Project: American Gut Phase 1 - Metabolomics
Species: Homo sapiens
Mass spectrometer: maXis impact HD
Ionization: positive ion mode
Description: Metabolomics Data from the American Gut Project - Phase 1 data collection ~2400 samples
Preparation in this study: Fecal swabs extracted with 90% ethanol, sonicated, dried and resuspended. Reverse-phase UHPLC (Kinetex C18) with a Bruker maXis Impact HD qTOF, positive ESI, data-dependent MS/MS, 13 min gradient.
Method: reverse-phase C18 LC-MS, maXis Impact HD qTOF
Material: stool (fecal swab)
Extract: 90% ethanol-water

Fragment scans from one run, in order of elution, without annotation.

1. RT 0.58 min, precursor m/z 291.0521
152.9869 18
157.1351 41
170.9983 35
172.9904 100
173.9907 20
189.0108 44
190.9995 47
207.0120 18
232.0029 18
237.1584 37
260.0334 23
272.0677 14
273.0440 48
289.0704 28

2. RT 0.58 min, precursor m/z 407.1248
152.9867 24
157.0175 8
170.9964 33
172.9892 38
189.0078 28
190.9988 13
207.0179 16
232.0000 10
241.0422 6
272.0382 6
273.0438 23
289.0592 100
290.0500 16
291.0462 16

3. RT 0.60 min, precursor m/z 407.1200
152.9857 14
168.1435 11
170.9966 51
172.0008 16
172.9919 27
189.0084 57
190.9995 17
207.0162 15
227.1409 12
243.0382 16
273.0389 26
289.0611 100
290.0421 41
291.0513 27

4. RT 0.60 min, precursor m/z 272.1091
81.0387 10
95.0871 12
131.0693 15
157.0166 41
172.0850 10
175.0245 33
193.0365 14
197.0628 11
226.0667 18
227.1429 12
253.0825 19
253.1082 13
257.0748 15
272.1115 100

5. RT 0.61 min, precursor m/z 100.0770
79.5006 5
83.0489 39
88.0253 5
98.5121 5
100.0761 100

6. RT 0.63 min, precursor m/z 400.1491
119.0335 9
136.0616 100
137.0670 11
242.0179 6
242.7995 6
268.1009 13
269.1072 8
283.0730 7
306.1072 9
314.9529 6
317.0474 7
323.1260 6
346.9905 6
398.1635 10

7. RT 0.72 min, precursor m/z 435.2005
127.0899 24
159.0578 48
169.0974 75
183.1125 32
184.1175 35
201.0705 100
235.0521 28
257.1939 47
267.1848 25
323.1566 76
345.1027 26
350.1675 27
392.1810 70
416.1784 50

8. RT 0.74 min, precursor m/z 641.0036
260.0551 46
297.0657 66
311.0784 74
317.0493 54
336.9497 48
352.9719 49
381.1667 51
398.1299 48
570.2311 45
582.0280 62
622.0334 92
638.2348 49
639.2706 54
641.0126 100

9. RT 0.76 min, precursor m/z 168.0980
84.9611 100
120.0790 22
121.0853 89
125.9879 19
126.0596 10
126.9903 9
143.0150 15
143.9969 31
144.9608 10
144.9858 16
149.0612 11
149.9638 10
152.0737 10
168.0971 25

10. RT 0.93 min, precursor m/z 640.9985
117.0699 100
186.9611 85
210.0925 66
242.1026 73
243.9301 76
261.0136 73
318.9934 68
326.0689 71
447.4991 73
470.1184 76
479.1082 83
483.1339 73
638.2410 83
638.9719 76

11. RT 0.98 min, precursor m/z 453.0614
200.0041 30
208.0635 12
218.0137 14
220.0274 10
230.0427 12
236.0201 9
242.1051 13
243.1085 12
246.0009 29
256.0467 13
264.0177 49
282.0276 33
433.1559 10
453.0561 100

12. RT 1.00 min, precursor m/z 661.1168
218.0102 6
236.0226 9
246.0083 21
247.0553 6
264.0051 8
264.0254 9
282.0298 30
453.0591 100
454.0715 22
458.0602 6
471.0180 6
471.0647 16
473.0713 6
622.0188 7

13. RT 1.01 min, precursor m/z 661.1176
202.0196 18
236.0253 10
246.0086 22
247.0082 7
252.0342 9
264.0170 33
266.0226 8
282.0282 24
357.0442 8
452.9713 8
453.0612 100
454.0681 18
455.0582 10
471.0809 9

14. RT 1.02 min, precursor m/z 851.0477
229.1382 13
230.0421 100
231.0480 26
240.2392 9
255.1382 8
272.0185 8
279.0166 9
284.9051 8
311.3049 9
528.5227 9
560.9502 8
629.5778 9
644.0204 27
717.5858 10

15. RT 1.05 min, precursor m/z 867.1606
200.0037 11
202.0154 5
203.0120 6
220.0261 6
246.0059 23
249.9967 6
264.0206 33
265.0111 6
282.0335 19
402.9115 6
453.0614 100
471.0708 28
660.1103 13
661.1067 12

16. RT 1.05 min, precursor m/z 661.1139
200.0024 10
202.0200 18
208.0588 11
218.0173 11
220.0277 7
246.0076 12
264.0151 39
282.0287 39
359.0437 9
453.0121 7
453.0612 100
454.0728 16
455.0648 16
471.0718 14

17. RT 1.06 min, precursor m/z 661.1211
200.0022 18
202.0159 15
208.0585 13
246.0060 23
252.0219 13
264.0184 41
282.0316 40
283.0359 11
300.0279 7
379.9640 7
453.0639 100
454.0628 48
455.0637 10
471.0739 17

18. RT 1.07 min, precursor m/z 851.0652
230.0423 100
284.0292 8
354.0195 7
432.0599 8
439.0734 11
458.0192 8
505.7306 10
636.1100 7
644.0091 24
644.5145 8
660.1323 8
697.4898 11
699.1057 8
803.9142 8

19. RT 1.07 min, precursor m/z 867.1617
236.0276 10
246.0079 33
264.0161 35
281.9915 8
282.0307 40
453.0601 100
454.0354 12
454.0746 26
465.9844 8
471.0711 15
473.0539 8
623.0219 7
660.1164 18
661.1331 12

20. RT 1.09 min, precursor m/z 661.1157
189.9740 4
203.0261 4
246.0104 16
264.0162 21
282.0295 27
283.0316 6
300.0001 4
439.0793 4
453.0613 100
454.0680 19
455.0595 5
458.0992 4
471.0781 8
472.0732 4

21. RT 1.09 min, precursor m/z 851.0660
228.1308 5
230.0431 100
231.0527 13
231.0892 5
234.1452 7
252.0266 6
384.9224 6
413.9687 5
438.0742 7
472.5614 6
533.9571 5
608.0251 5
644.0109 15
645.3960 5

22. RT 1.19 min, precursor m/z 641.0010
217.1238 28
243.1275 30
256.9615 23
277.0542 30
287.9221 23
331.0016 21
349.0647 24
373.9590 36
378.8651 23
437.0869 21
481.0664 21
571.0587 26
602.0315 58
641.0071 100

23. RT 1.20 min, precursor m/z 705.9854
204.9740 11
252.9219 9
380.8677 11
439.5148 9
471.7794 10
562.0137 8
580.0320 8
602.0207 33
602.4639 9
603.0395 8
617.0202 13
644.0099 100
665.0161 10
705.9767 17

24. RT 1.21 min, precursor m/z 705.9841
404.9995 12
426.7012 13
435.9935 11
487.9654 11
489.9136 11
494.0926 9
532.8740 8
542.9086 10
603.0091 10
644.0121 100
645.0096 19
679.9324 9
685.9883 24
705.9757 67

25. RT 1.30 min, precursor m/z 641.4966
274.9415 33
287.9491 49
290.9185 32
304.2590 48
392.9536 48
457.9434 40
469.9258 32
518.0167 77
543.0036 33
543.4397 32
563.8309 33
602.0192 100
621.4844 32
625.1616 36

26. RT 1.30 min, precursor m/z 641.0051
184.9662 25
246.9916 23
250.9351 21
378.1603 22
395.9776 25
542.0024 29
562.0112 22
570.0117 32
580.7943 27
593.6594 38
602.0331 59
602.3615 23
635.9909 34
641.0001 100

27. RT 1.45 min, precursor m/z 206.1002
118.0645 8
132.0790 8
143.0831 4
144.0447 4
144.0840 14
146.0135 5
146.0618 48
146.1115 4
170.0603 4
184.0793 5
188.0279 4
188.0714 100
189.0727 14
190.0773 4

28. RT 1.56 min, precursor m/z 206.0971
117.0580 9
119.0669 6
130.0674 11
133.0828 5
143.0720 6
144.0795 19
145.0839 7
146.0593 52
147.0645 8
159.0919 12
170.0589 15
188.0708 100
189.0752 15
206.1007 7

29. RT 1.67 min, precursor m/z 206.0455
118.0689 11
129.0611 10
132.0442 8
144.0812 9
145.0854 8
146.0583 12
160.0323 7
163.0009 7
178.0524 42
179.0520 14
186.9481 10
188.0368 18
188.0696 95
206.0461 100

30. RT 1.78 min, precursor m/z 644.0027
98.0615 3
164.9566 3
292.0266 5
328.8342 4
456.1347 5
469.2283 3
581.2226 3
587.8832 3
601.1791 3
602.0256 13
602.9216 4
640.9976 14
641.9584 3
644.0116 100

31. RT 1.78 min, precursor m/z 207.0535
126.1417 8
132.0436 55
144.0014 8
150.1319 7
160.0108 8
160.0407 9
160.0819 13
166.9655 9
172.0396 6
177.0163 11
178.0475 100
179.0546 11
207.0507 8

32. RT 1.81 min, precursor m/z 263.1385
81.0348 4
119.0858 4
120.0801 5
122.0863 5
130.9521 5
169.9303 6
208.1450 4
217.0193 4
221.0164 7
230.0422 4
239.0110 6
244.9319 5
254.9949 6
261.1292 100

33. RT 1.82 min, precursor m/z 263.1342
86.0986 6
91.0538 5
121.0688 5
144.0773 4
149.0925 6
163.0397 4
191.0298 5
244.9910 5
245.1037 4
246.0595 7
248.1565 5
251.2908 5
261.0674 5
261.1302 100

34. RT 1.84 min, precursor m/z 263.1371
115.0729 3
123.0013 3
127.0404 3
149.0403 3
156.0714 3
180.9806 4
198.0224 3
202.0969 4
219.0792 3
227.1303 4
239.0299 3
244.0916 4
261.1311 100
263.1363 25

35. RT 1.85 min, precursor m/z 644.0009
186.9697 30
268.1092 26
322.3756 26
377.7659 25
390.1404 28
455.9732 25
468.2520 25
473.3846 24
498.6078 29
502.8499 24
556.0938 26
623.0212 28
640.6206 38
641.0084 100

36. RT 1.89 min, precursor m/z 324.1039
120.0827 15
137.0149 10
177.0988 10
178.1288 12
183.1161 11
189.0453 12
206.0953 9
207.0541 20
224.1241 11
233.0727 22
248.0619 11
252.0826 10
253.0779 15
277.0981 100

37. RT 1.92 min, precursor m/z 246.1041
145.0191 18
145.8302 16
146.0616 21
154.0623 18
165.0511 14
165.1354 24
171.0636 18
172.0770 15
187.1463 17
188.0715 100
204.0516 23
219.0468 18
241.0043 25
246.1003 75

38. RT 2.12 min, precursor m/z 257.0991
79.0199 7
81.0350 7
105.0050 9
125.0245 8
136.0771 9
149.0303 9
202.0965 7
210.9050 8
215.9255 7
216.1392 10
235.0956 7
237.9423 7
239.1452 12
257.1013 100

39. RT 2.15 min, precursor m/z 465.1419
108.0005 9
136.0479 8
145.0537 8
242.0780 8
250.0956 10
283.1193 9
297.1515 8
320.1801 10
345.9769 8
348.0025 9
367.0852 12
400.6544 8
463.1563 9
465.1398 100

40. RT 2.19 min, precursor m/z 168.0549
84.9612 18
90.0738 6
97.9922 6
104.0274 8
112.0847 6
126.0437 29
133.0309 6
138.0360 9
139.0515 16
140.0567 7
144.0037 13
148.0598 23
155.0509 8
168.0559 100

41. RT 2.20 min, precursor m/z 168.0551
80.9441 4
84.9597 22
119.0862 5
125.9862 6
126.0460 15
139.0538 21
143.9928 5
145.0186 7
146.0448 5
146.1069 6
148.0591 11
151.0952 9
158.9901 5
168.0544 100

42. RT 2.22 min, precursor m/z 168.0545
84.9620 10
98.9750 6
117.0400 7
125.9879 16
126.0446 11
139.0518 64
146.0232 6
146.0444 7
146.1070 7
148.0597 8
151.0966 8
155.0491 5
161.9838 6
168.0542 100

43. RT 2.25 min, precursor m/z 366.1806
120.0785 10
204.0954 5
209.1028 5
219.1484 6
262.1649 5
287.0674 5
331.2035 5
347.1675 100
348.1712 17
349.9190 5
351.1705 6
364.1119 6
364.1737 8
366.1861 24

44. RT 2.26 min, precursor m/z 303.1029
86.1018 21
116.0724 17
140.1447 16
142.0860 17
194.0791 18
222.0610 17
247.1966 23
265.0580 17
274.0666 20
282.8457 17
284.0858 16
284.1425 15
301.1566 16
303.1046 100

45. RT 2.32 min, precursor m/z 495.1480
99.0824 5
159.1212 7
178.1250 6
248.0863 5
265.1867 6
305.0885 6
353.1100 7
375.2076 6
418.1682 7
462.0285 6
480.1188 5
493.1667 11
493.2230 5
495.1451 100

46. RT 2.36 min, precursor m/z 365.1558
305.1558 9
306.1605 3
363.1630 100
365.1562 33

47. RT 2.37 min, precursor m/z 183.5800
100.9353 4
125.0592 5
125.9655 4
126.0446 27
139.0531 20
141.9586 15
145.0123 15
148.0504 10
152.0555 6
159.9738 5
161.0650 100
163.0268 28
163.0598 6
176.9918 6

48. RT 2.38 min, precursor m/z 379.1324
114.0892 7
156.0774 9
189.0438 8
233.0750 16
251.0774 8
277.0959 15
291.1156 7
305.1265 7
319.1401 17
320.1383 12
326.0334 6
363.3153 8
377.1399 80
379.1318 100

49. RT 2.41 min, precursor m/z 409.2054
113.0817 5
120.0832 6
183.1166 5
205.0943 5
251.1676 6
261.1584 6
323.1936 8
329.1696 6
355.7259 6
365.1455 9
391.1904 47
392.2041 13
407.1945 15
409.2044 100

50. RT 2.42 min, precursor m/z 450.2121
151.0397 31
195.0656 100
196.0707 6
391.1351 18
392.1351 5
393.1447 2
450.2121 77

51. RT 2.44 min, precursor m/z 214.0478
84.0821 5
95.0487 10
135.1178 7
141.0561 4
146.0623 7
166.0501 6
168.0765 10
172.0765 8
175.0400 10
187.0585 9
194.0107 7
198.1410 7
204.0303 7
214.0491 100

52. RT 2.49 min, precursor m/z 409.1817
205.0928 4
349.1832 2
363.1614 3
407.1891 100
409.1838 66

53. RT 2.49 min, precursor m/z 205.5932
109.8862 6
113.0381 5
126.0451 9
139.0528 25
145.0168 20
147.0500 5
148.0597 10
157.0171 7
161.0650 74
163.0269 22
163.0671 7
181.0380 10
183.0775 100
189.0440 25

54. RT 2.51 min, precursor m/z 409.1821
349.1831 9
407.1891 100
409.1846 29

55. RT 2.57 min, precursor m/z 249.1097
84.0444 74
96.0813 70
108.0558 72
144.0757 72
153.0915 63
156.8842 77
174.9078 65
176.0787 77
187.1542 79
188.1085 65
193.2169 100
226.1388 63
229.1403 72
232.1656 72

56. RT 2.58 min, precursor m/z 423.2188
84.0458 10
226.1165 11
229.0090 10
240.0892 19
242.1245 11
266.0843 13
284.0316 10
315.1897 12
337.0852 10
363.1793 10
391.1875 14
412.2112 10
421.1690 49
423.2211 100

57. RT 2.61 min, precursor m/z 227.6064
139.0504 17
145.0176 43
149.0962 13
161.0654 51
163.0270 42
165.0889 11
167.1068 9
174.0712 12
181.0405 13
183.0785 56
189.0399 14
205.0921 100
207.0544 24
209.1187 30

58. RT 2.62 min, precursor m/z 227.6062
85.0648 8
139.0515 25
145.0193 30
149.0623 9
149.1005 8
161.0652 44
163.0272 14
174.0709 9
183.0795 56
189.0455 38
196.0882 15
205.0900 100
206.0933 14
207.0551 33

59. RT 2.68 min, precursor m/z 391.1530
118.0649 11
135.0832 13
141.0049 11
152.0728 17
217.0164 12
247.9708 13
284.0574 11
317.1781 13
319.1410 22
369.1322 11
389.1352 13
389.1548 15
389.2487 20
391.1553 100

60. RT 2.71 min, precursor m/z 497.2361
393.2065 2
495.2419 100
497.2363 90

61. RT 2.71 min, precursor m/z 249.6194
89.0598 9
139.0535 10
145.0170 34
152.0620 8
161.0657 13
163.0266 25
174.0726 9
183.0774 18
189.0430 33
196.0857 11
205.0926 33
207.0560 38
227.1056 100
233.0707 38

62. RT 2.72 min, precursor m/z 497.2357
437.2318 6
438.2375 3
495.2411 100
497.2380 71

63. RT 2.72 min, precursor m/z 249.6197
89.0597 13
139.0524 17
145.0169 17
161.0644 41
163.0271 29
183.0773 25
189.0443 31
196.0874 15
205.0930 55
207.0556 46
218.1028 12
227.1057 100
228.1089 8
233.0703 68

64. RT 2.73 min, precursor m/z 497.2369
437.2358 11
438.2404 2
495.2411 100
497.2376 16

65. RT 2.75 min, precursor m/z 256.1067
89.0601 20
132.0410 13
135.1186 11
139.0505 13
145.0204 26
159.0821 14
161.0645 34
167.0062 12
174.0737 11
182.0694 21
183.0750 29
203.0780 11
239.1525 14
256.1082 100

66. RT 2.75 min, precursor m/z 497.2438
437.2370 12
438.2405 2
495.2411 100
497.2406 7

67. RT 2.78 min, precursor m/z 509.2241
87.0420 5
151.1069 5
207.1162 6
209.1539 6
210.1392 6
249.1329 5
356.2087 6
381.1631 8
451.2183 23
487.1604 5
489.3128 6
506.3303 9
507.2246 12
509.2208 100

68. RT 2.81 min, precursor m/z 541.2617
538.2789 2
539.2670 91
541.2658 100

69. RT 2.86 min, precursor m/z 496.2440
129.1008 3
147.0428 3
161.0578 8
175.0399 18
177.0552 4
232.0974 6
270.0832 4
294.0503 5
309.0827 7
351.0808 7
408.1469 31
409.1408 6
493.2310 9
496.2459 100

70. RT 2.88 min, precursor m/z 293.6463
89.0608 28
145.0179 43
161.0648 30
163.0288 33
183.0794 25
189.0420 62
207.0528 29
218.0992 28
233.0699 51
240.1129 47
249.1150 40
251.0799 25
271.1310 100
277.0955 55

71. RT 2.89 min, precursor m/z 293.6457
139.0539 13
145.0184 23
161.0649 21
163.0291 13
174.0717 24
189.0457 45
205.0911 26
207.0525 30
227.1055 12
233.0697 45
249.1185 36
251.0824 31
271.1313 100
277.0959 38

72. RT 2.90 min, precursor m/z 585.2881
217.1016 2
583.2938 96
585.2880 100

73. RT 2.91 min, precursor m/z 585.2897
525.2924 8
583.2940 100
585.2897 32

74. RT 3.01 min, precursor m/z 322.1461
115.0113 10
147.0446 9
161.0679 12
164.0721 16
176.0694 10
196.1001 14
199.9041 9
207.0544 17
209.0820 10
235.0771 13
277.0941 9
294.9060 11
303.1174 16
322.1469 100

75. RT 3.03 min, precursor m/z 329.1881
89.0602 100
90.0629 8
111.0764 5
133.0853 66
134.0931 5
144.0771 66
155.0970 5
166.0908 27
173.0804 6
177.1144 23
188.1039 20
199.1309 5
210.1162 10
221.1398 5

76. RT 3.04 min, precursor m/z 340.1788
89.0628 2
133.0867 2
144.0795 2
166.0932 2
177.1145 1
188.1077 1
222.1499 1
225.0901 1
233.0710 1
277.0861 1
337.6655 1
338.1730 4
338.6740 3
340.1784 100

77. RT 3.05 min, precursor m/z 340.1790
89.0621 3
90.0626 1
133.0852 2
134.0895 2
144.0779 1
163.0268 1
177.1139 1
188.1000 2
233.0719 1
328.2213 1
331.2078 1
338.1691 4
338.6690 2
340.1793 100

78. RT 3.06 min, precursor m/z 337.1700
89.0598 17
133.0870 9
144.0778 9
145.0177 6
166.0888 11
188.1019 7
189.0448 5
205.0925 5
207.0545 4
233.0708 7
315.1557 10
315.6576 5
329.1861 7
337.1709 100

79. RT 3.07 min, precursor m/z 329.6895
89.0609 100
133.0847 39
144.0777 43
154.0261 7
165.7916 9
166.0914 50
175.0812 8
176.1514 8
177.1148 30
188.1049 16
221.1393 8
285.8205 7
313.1184 9
328.1560 8

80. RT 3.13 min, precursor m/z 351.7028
89.0592 100
133.0878 41
144.0773 79
166.0907 26
177.1151 14
178.1170 7
187.1466 7
188.1026 30
210.1211 7
211.1200 7
217.0986 9
221.1364 8
232.1263 9
315.1952 6

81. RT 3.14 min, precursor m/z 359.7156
89.0608 100
124.0777 9
133.0869 79
134.0874 12
144.0764 26
166.0845 22
177.1138 33
188.1004 21
210.1158 33
217.1073 9
254.1405 9
315.6584 9
337.1695 12
351.1992 16

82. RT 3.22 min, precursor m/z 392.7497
80.0566 8
89.0606 100
102.0680 12
124.0811 11
133.0863 80
134.0909 9
144.0774 10
155.0996 19
166.0922 16
177.1116 65
199.1257 19
221.1385 31
243.1513 10
384.2399 14

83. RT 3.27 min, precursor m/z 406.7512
80.0548 17
87.0441 7
89.0606 100
102.0675 30
124.0820 21
131.0702 9
133.0868 92
155.0993 13
168.1078 6
177.1128 45
199.1250 9
221.1384 16
243.1504 6
265.1643 6

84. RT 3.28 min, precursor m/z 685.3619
85.0273 3
351.1030 3
503.2309 3
515.2704 3
517.0152 3
568.3002 3
588.7802 3
619.0915 3
642.0684 3
655.5177 3
682.2763 4
682.3110 4
683.3438 7
685.3605 100

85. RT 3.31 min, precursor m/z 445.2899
89.0605 90
133.0870 100
144.0787 20
166.0906 25
177.1119 44
221.1400 22
232.1316 23
243.1531 22
276.1546 23
428.2654 40
436.7747 23
439.2572 40
443.2403 18
443.7461 25

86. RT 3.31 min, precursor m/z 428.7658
80.0536 11
87.0460 9
89.0602 100
102.0678 10
124.0811 15
133.0856 70
146.0934 5
155.0996 44
175.0971 6
177.1115 44
199.1250 21
221.1400 19
243.1507 7
265.1638 5

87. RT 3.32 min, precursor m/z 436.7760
80.0564 17
89.0607 95
102.0688 13
133.0865 100
155.0996 22
166.0908 34
177.1127 78
188.1040 23
199.1247 24
221.1385 59
232.1265 13
243.1522 20
265.1627 13
435.2223 22

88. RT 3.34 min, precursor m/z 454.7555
89.0608 100
103.0377 65
133.0847 59
166.0913 38
168.0529 29
177.1133 57
188.1021 50
254.1452 25
283.1461 28
327.1430 29
428.2280 23
446.2487 74
448.2512 28
451.7485 23

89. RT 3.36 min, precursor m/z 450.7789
80.0549 10
87.0445 11
89.0608 82
90.0639 7
102.0675 22
124.0797 21
131.0731 8
133.0858 100
134.0877 9
146.0928 8
155.0995 29
177.1120 42
199.1257 28
221.1403 29

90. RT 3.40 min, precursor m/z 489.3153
89.0605 78
133.0854 100
177.1140 88
210.1169 42
221.1402 35
232.1305 20
243.1501 30
254.1448 32
472.2857 37
472.7921 25
480.8062 42
481.3074 32
483.2766 48
483.7823 28

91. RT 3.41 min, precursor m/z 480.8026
80.0551 12
89.0610 72
133.0857 100
144.0775 14
146.0950 11
155.1017 12
166.0913 15
177.1138 66
188.1038 18
199.1282 16
210.1185 11
221.1391 21
232.1293 11
479.2456 29
